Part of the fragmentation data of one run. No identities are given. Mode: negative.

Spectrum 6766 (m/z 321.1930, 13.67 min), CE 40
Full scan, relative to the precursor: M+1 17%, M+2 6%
Dominant (over 70%): 321.193
Major (30 to 70%): 76.970 / 303.182
Trace (up to 10%): 74.991 / 93.002 / 94.981 / 134.994 / 136.974 / 149.010 / 150.989 / 152.969 / 287.151 / 304.185 / 305.162

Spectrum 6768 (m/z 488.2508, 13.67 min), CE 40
Dominant (over 70%): 488.253
Major (30 to 70%): 56.954 / 131.015 / 444.249

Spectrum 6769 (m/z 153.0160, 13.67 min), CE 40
Dominant (over 70%): 133.010
Minor (10 to 30%): 153.016
Trace (up to 10%): 93.593 / 120.898

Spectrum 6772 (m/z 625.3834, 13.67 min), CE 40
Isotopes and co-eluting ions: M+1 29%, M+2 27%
Dominant (over 70%): 381.160
Major (30 to 70%): 363.149
Minor (10 to 30%): 73.073 / 302.283 / 308.775 / 536.543 / 625.389

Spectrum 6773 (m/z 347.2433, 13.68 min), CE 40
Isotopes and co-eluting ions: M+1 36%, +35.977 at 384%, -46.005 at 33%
Dominant (over 70%): 121.968 / 142.925 / 197.223 / 225.013 / 227.248

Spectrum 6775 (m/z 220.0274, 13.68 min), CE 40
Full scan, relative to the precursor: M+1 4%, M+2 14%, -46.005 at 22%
Dominant (over 70%): 220.027
Trace (up to 10%): 87.006 / 88.006 / 89.002 / 97.046 / 143.925 / 176.020 / 199.954 / 202.017 / 202.852

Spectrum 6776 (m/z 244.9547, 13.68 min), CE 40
Dominant (over 70%): 142.925
Major (30 to 70%): 244.955
Trace (up to 10%): 143.926

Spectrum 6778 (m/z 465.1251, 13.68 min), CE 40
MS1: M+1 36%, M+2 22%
Dominant (over 70%): 116.929 / 465.122
Major (30 to 70%): 302.287
Minor (10 to 30%): 137.992 / 421.118

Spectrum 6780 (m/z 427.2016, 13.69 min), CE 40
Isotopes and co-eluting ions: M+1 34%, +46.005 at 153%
Dominant (over 70%): 182.980
Major (30 to 70%): 168.963 / 427.200
Minor (10 to 30%): 73.965 / 85.917 / 285.069 / 356.779

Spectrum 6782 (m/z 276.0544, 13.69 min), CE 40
Dominant (over 70%): 130.018 / 131.014
Major (30 to 70%): 144.033 / 145.030 / 232.047 / 276.055
Minor (10 to 30%): 142.926 / 143.925 / 162.108 / 258.042

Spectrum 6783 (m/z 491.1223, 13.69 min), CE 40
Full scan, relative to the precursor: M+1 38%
Dominant (over 70%): 491.122
Major (30 to 70%): 63.999 / 141.925 / 302.289 / 488.166

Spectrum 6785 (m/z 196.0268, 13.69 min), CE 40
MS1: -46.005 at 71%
Dominant (over 70%): 132.013 / 133.010
Major (30 to 70%): 176.020 / 177.017 / 178.015
Minor (10 to 30%): 59.014 / 178.859

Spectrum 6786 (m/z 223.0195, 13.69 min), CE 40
Dominant (over 70%): 223.023
Minor (10 to 30%): 74.991 / 89.003 / 155.830 / 209.158

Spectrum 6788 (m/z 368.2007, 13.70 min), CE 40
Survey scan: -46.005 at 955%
Dominant (over 70%): 116.929 / 302.300
Major (30 to 70%): 110.900 / 117.929 / 316.672 / 322.892 / 334.751

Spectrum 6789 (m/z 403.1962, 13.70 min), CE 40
Dominant (over 70%): 321.192
Major (30 to 70%): 76.970 / 302.299 / 303.182
Minor (10 to 30%): 127.127

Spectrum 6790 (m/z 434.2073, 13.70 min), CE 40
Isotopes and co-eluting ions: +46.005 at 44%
Dominant (over 70%): 73.067 / 118.097 / 302.291
Major (30 to 70%): 55.954

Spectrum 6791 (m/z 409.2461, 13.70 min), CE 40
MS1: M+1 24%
Dominant (over 70%): 59.014
Major (30 to 70%): 75.920 / 86.999 / 99.926 / 143.956 / 244.104 / 318.880 / 375.429

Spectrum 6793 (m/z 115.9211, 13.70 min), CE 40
Dominant (over 70%): 115.921
Major (30 to 70%): 99.926
Trace (up to 10%): 100.926

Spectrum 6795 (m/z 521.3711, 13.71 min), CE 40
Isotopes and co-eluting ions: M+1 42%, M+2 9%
Dominant (over 70%): 199.171

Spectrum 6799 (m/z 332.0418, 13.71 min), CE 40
Dominant (over 70%): 142.925 / 302.270 / 302.310 / 332.043
Major (30 to 70%): 75.006 / 102.047 / 167.021 / 172.962 / 207.052 / 288.034 / 314.034

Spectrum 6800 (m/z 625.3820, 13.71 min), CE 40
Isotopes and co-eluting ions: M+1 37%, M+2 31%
Dominant (over 70%): 381.160
Major (30 to 70%): 363.150
Minor (10 to 30%): 302.278 / 302.312 / 365.125 / 625.383
Trace (up to 10%): 214.129 / 227.166 / 440.036

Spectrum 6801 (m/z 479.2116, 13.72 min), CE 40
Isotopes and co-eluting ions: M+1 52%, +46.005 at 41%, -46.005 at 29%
Dominant (over 70%): 479.210
Major (30 to 70%): 302.299
Minor (10 to 30%): 161.141 / 270.214

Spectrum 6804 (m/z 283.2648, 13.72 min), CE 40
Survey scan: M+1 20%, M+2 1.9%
Dominant (over 70%): 283.265
Trace (up to 10%): 283.190 / 283.230

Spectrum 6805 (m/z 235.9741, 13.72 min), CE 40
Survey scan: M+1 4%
Dominant (over 70%): 59.014
Trace (up to 10%): 191.985 / 235.974

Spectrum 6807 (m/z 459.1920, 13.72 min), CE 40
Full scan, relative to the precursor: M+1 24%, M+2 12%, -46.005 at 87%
Dominant (over 70%): 154.948
Minor (10 to 30%): 213.952 / 302.286 / 399.168

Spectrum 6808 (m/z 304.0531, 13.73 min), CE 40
Dominant (over 70%): 173.028 / 174.024 / 286.042 / 302.288
Major (30 to 70%): 130.017 / 287.039 / 304.052
Minor (10 to 30%): 52.030 / 107.944 / 172.032 / 272.118

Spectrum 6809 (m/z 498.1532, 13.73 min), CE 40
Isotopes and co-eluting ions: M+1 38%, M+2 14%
Dominant (over 70%): 456.144
Major (30 to 70%): 438.133
Minor (10 to 30%): 169.816 / 227.934 / 302.292

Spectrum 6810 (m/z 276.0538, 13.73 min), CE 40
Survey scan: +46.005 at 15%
Dominant (over 70%): 130.018 / 131.014
Major (30 to 70%): 145.030 / 276.054
Minor (10 to 30%): 142.926 / 143.926 / 144.033 / 165.946 / 232.047 / 243.945 / 258.044 / 261.861
Trace (up to 10%): 64.036 / 95.004

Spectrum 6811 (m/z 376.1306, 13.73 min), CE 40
Dominant (over 70%): 59.014 / 199.171 / 376.132
Minor (10 to 30%): 200.174 / 208.164

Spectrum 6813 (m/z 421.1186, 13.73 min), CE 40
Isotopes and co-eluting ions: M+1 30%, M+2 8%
Dominant (over 70%): 421.117
Minor (10 to 30%): 99.926 / 233.912 / 234.919 / 236.862 / 237.871 / 251.923 / 261.944 / 302.283 / 406.094
Trace (up to 10%): 74.972 / 131.914 / 173.022 / 177.903 / 219.015 / 267.732 / 374.277 / 407.045

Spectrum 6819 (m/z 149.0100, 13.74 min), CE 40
Dominant (over 70%): 149.010
Minor (10 to 30%): 74.991 / 93.001
Trace (up to 10%): 130.016

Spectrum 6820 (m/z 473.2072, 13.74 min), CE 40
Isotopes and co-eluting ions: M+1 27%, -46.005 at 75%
Dominant (over 70%): 302.296
Major (30 to 70%): 128.885 / 374.394 / 428.651
Minor (10 to 30%): 94.924 / 210.975

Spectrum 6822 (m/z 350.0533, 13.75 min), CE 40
Dominant (over 70%): 302.302
Major (30 to 70%): 218.032
Minor (10 to 30%): 66.006 / 202.981

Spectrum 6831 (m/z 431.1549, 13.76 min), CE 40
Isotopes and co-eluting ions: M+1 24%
Dominant (over 70%): 116.929
Major (30 to 70%): 142.925 / 160.936 / 431.153
Minor (10 to 30%): 198.213 / 343.141 / 351.972 / 387.150

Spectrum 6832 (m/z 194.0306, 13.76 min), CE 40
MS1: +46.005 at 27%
Dominant (over 70%): 59.014 / 131.015 / 176.019

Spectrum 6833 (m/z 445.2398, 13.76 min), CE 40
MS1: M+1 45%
Dominant (over 70%): 445.240
Minor (10 to 30%): 72.048 / 73.107 / 115.018 / 154.948 / 250.826 / 302.301

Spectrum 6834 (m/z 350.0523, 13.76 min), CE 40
Dominant (over 70%): 50.741 / 50.743 / 58.416 / 65.241 / 218.032 / 240.657
Major (30 to 70%): 54.181

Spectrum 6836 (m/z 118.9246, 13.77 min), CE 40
Dominant (over 70%): 118.925
Trace (up to 10%): 99.926 / 101.924 / 102.930

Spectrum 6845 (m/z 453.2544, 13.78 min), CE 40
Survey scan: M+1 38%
Dominant (over 70%): 59.014
Major (30 to 70%): 58.718 / 72.245 / 89.009 / 105.809 / 204.184

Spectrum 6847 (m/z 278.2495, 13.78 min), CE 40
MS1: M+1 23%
Dominant (over 70%): 58.030 / 278.250
Major (30 to 70%): 133.010
Minor (10 to 30%): 132.013 / 142.925 / 146.028 / 148.818

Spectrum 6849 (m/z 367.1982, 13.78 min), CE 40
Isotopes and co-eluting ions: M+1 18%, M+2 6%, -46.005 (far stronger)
Dominant (over 70%): 302.270
Major (30 to 70%): 51.001 / 79.900 / 91.902 / 138.912 / 196.995 / 198.006 / 267.734 / 331.195

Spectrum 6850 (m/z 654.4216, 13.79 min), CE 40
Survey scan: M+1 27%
Dominant (over 70%): 654.420
Major (30 to 70%): 237.135 / 539.395
Minor (10 to 30%): 114.020 / 137.014 / 149.121 / 160.830 / 260.173 / 379.375 / 614.681

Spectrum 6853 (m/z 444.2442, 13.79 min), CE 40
Dominant (over 70%): 444.244
Minor (10 to 30%): 51.716 / 52.618 / 56.104 / 57.503 / 65.286 / 87.667 / 165.330
Trace (up to 10%): 78.180

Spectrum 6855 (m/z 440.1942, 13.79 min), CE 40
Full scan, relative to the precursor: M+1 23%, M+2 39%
Dominant (over 70%): 302.292 / 440.190
Major (30 to 70%): 92.979 / 94.962 / 100.868 / 116.929 / 126.930 / 143.958 / 144.941 / 158.920 / 202.981 / 208.757 / 262.297 / 278.964
Minor (10 to 30%): 114.047

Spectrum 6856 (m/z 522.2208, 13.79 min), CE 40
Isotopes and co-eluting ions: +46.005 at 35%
Dominant (over 70%): 504.209
Major (30 to 70%): 158.803 / 175.024 / 212.903 / 324.146 / 334.854 / 335.759 / 408.275 / 494.425

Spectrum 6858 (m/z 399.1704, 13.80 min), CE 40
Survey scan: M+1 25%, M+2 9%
Dominant (over 70%): 154.948
Minor (10 to 30%): 399.170
Trace (up to 10%): 172.958 / 381.160

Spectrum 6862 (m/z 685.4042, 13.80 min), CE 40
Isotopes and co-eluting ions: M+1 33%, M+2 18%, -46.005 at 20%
Dominant (over 70%): 302.297 / 381.160 / 625.378
Major (30 to 70%): 57.041 / 210.209 / 251.016 / 303.055 / 350.363 / 358.966 / 367.143 / 424.266

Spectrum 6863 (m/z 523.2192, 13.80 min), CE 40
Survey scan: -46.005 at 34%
Dominant (over 70%): 505.209
Major (30 to 70%): 52.024 / 93.997 / 101.134 / 116.928 / 118.837 / 159.819 / 209.105 / 341.982 / 430.171

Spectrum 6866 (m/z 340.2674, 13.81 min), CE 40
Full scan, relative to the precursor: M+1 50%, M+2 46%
Dominant (over 70%): 302.297
Major (30 to 70%): 75.602 / 107.353 / 133.414 / 141.136 / 150.491 / 256.570 / 277.360

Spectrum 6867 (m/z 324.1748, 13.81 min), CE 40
Dominant (over 70%): 306.159
Minor (10 to 30%): 51.951 / 76.970 / 77.969 / 78.967 / 116.883 / 230.152 / 288.154 / 308.152

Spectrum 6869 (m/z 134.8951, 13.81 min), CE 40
Dominant (over 70%): 134.895
Trace (up to 10%): 99.926

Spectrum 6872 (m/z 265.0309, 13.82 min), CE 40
Dominant (over 70%): 133.010
Major (30 to 70%): 96.960
Minor (10 to 30%): 131.014 / 221.025 / 265.032
Trace (up to 10%): 80.964 / 130.883 / 142.926 / 247.020

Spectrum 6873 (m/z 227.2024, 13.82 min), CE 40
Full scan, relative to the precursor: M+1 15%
Dominant (over 70%): 227.202
Trace (up to 10%): 140.931

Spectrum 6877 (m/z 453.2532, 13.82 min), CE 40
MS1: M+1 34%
Dominant (over 70%): 59.014
Major (30 to 70%): 151.068 / 191.604 / 256.483 / 302.282

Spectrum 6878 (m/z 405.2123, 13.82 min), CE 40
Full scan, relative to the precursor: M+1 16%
Dominant (over 70%): 405.213
Major (30 to 70%): 50.896 / 238.287 / 323.192

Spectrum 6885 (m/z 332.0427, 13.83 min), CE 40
Dominant (over 70%): 142.925 / 302.288 / 332.042
Major (30 to 70%): 72.077 / 85.033 / 190.870 / 271.278 / 288.037 / 314.035

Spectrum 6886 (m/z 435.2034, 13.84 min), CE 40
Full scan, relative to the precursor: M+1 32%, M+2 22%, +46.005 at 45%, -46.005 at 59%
Dominant (over 70%): 302.281 / 435.203
Major (30 to 70%): 237.870
Minor (10 to 30%): 322.209 / 334.959

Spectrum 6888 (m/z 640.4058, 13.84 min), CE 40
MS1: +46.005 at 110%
Dominant (over 70%): 302.295 / 396.178
Major (30 to 70%): 396.020 / 401.022 / 445.360 / 610.508

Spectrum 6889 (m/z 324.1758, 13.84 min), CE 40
Dominant (over 70%): 306.158
Minor (10 to 30%): 76.970 / 77.970 / 78.967 / 79.054 / 120.021 / 170.170 / 222.002 / 288.152

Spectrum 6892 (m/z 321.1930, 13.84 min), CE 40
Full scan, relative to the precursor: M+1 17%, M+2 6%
Dominant (over 70%): 321.193
Major (30 to 70%): 76.970 / 303.182
Trace (up to 10%): 74.991 / 93.002 / 94.981 / 134.994 / 136.973 / 149.010 / 150.989 / 152.969 / 287.151 / 304.185 / 305.161

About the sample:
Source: Mus musculus
MS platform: Thermo Q Exactive HF hybrid Orbitrap
Sample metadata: genotype: wild type; strain: FVB129 (wild-type control for FMR1); material: anterior cingulate cortex; treatment: WT; chromatography: Reversed phase; Thermo Hypersil GOLD aQ (100 x 2.1mm,1.9um); sample source: Anterior Cingulate Cortex
Dataset: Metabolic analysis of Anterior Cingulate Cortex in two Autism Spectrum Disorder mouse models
